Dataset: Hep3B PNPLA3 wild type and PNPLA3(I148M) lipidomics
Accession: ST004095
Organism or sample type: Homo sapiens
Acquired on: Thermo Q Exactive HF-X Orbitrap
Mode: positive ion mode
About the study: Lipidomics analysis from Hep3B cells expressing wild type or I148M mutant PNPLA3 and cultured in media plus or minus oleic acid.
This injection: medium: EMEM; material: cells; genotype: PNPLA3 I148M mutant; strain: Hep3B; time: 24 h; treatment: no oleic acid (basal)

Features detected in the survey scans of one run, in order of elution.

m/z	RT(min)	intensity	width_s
818.5911	14.67	7.1e6	36
766.5736	14.67	1.2e6	8
840.5734	14.67	5.9e5	37
838.2369	14.67	5.4e5	11
790.5561	14.68	1.1e6	22
688.5202	14.68	8.3e5	135
1607.1888	14.68	5.4e5	4
965.9117	14.68	5.1e5	22
807.6345	14.70	3.7e6	13
655.5651	14.70	1.3e6	8
1584.1924	14.70	1.1e6	6
782.6528	14.70	9.8e5	6
1120.7682	14.70	7.4e5	6
662.5721	14.73	1.4e6	9
753.6125	14.73	7.6e5	51
1311.8508	14.74	5.6e6	6
1333.8324	14.74	2.4e6	6
808.6360	14.74	1.6e6	14
861.6176	14.74	5.9e5	18
840.6457	14.76	6.1e6	35
1328.8776	14.76	2.7e6	7
227.0702	14.76	1.4e6	313
667.5274	14.76	9.6e5	9
712.5866	14.76	7.8e5	6
689.5900	14.76	6.4e5	7
1124.7654	14.76	5.7e5	8
988.7300	14.77	5.6e5	7
860.6146	14.80	8.9e5	21
568.5665	14.82	5.5e5	8
602.5480	14.82	5.4e5	10
538.5386	14.83	4.9e5	50
691.5270	14.86	5.7e6	5
707.4998	14.86	2.9e6	6
341.3047	14.86	9.4e5	8
271.1514	14.86	8.1e5	23
669.5455	14.86	6.9e5	6
571.4607	14.88	7.6e5	272
729.6607	14.89	2.0e6	24
724.6047	14.89	2.0e6	27
725.6868	14.89	7.7e5	22
776.6157	14.91	4.9e6	24
708.6093	14.91	8.8e5	29
780.5905	14.91	7.6e5	7
739.5715	14.91	6.0e5	31
747.6634	14.91	5.7e5	14
1027.9129	14.92	1.1e6	27
723.6014	14.94	4.1e6	28
1151.8138	14.94	3.3e6	6
1156.7693	14.94	3.1e6	7
868.6060	14.94	1.7e6	11
630.6176	14.94	1.2e6	6
1116.7766	14.94	1.1e6	6
1006.8604	14.94	7.9e5	30
654.5794	14.94	6.5e5	6
614.5868	14.94	5.0e5	5
761.6508	14.96	3.2e6	21
831.6942	14.96	1.0e6	17
688.5873	14.97	6.5e6	7
693.5428	14.97	6.0e6	7
709.5171	14.97	2.2e6	7
671.5607	14.97	1.3e6	7
415.3201	14.97	6.1e5	8
794.5677	15.00	5.9e5	19
796.6644	15.00	5.5e5	6
894.6200	15.00	5.0e5	18
745.6560	15.01	4.4e6	24
735.5320	15.01	2.0e6	6
714.6029	15.03	5.5e6	7
719.5585	15.03	4.8e6	6
697.5767	15.03	9.4e5	7
741.6139	15.03	6.6e5	6
1484.9193	15.05	5.5e5	8
1337.8666	15.08	2.3e6	6
822.6369	15.08	1.7e6	26
1354.8943	15.08	1.1e6	7
821.6503	15.08	1.0e6	11
1359.8481	15.08	5.9e5	6
804.5900	15.09	6.9e6	7
829.6844	15.11	5.7e5	8
1150.7831	15.13	2.1e6	6
584.4728	15.13	1.2e6	280
1201.9919	15.13	1.2e6	8
1175.9758	15.13	8.3e5	5
848.6138	15.13	8.0e5	7
1181.0623	15.14	5.4e6	7
607.4694	15.14	4.8e6	7
1155.0464	15.14	3.6e6	5
663.4532	15.14	3.0e6	155
834.6033	15.14	7.9e5	11
569.5138	15.14	7.0e5	7
650.5712	15.14	5.9e5	7
1281.8391	15.14	5.0e5	5
1090.7588	15.15	1.9e6	6
604.6020	15.15	1.9e6	6
807.6058	15.15	7.7e5	7
723.5096	15.15	7.7e5	16
214.4880	15.15	5.1e5	4
1125.7977	15.17	5.7e6	6
1130.7529	15.17	3.4e6	7
595.5292	15.17	1.9e6	8
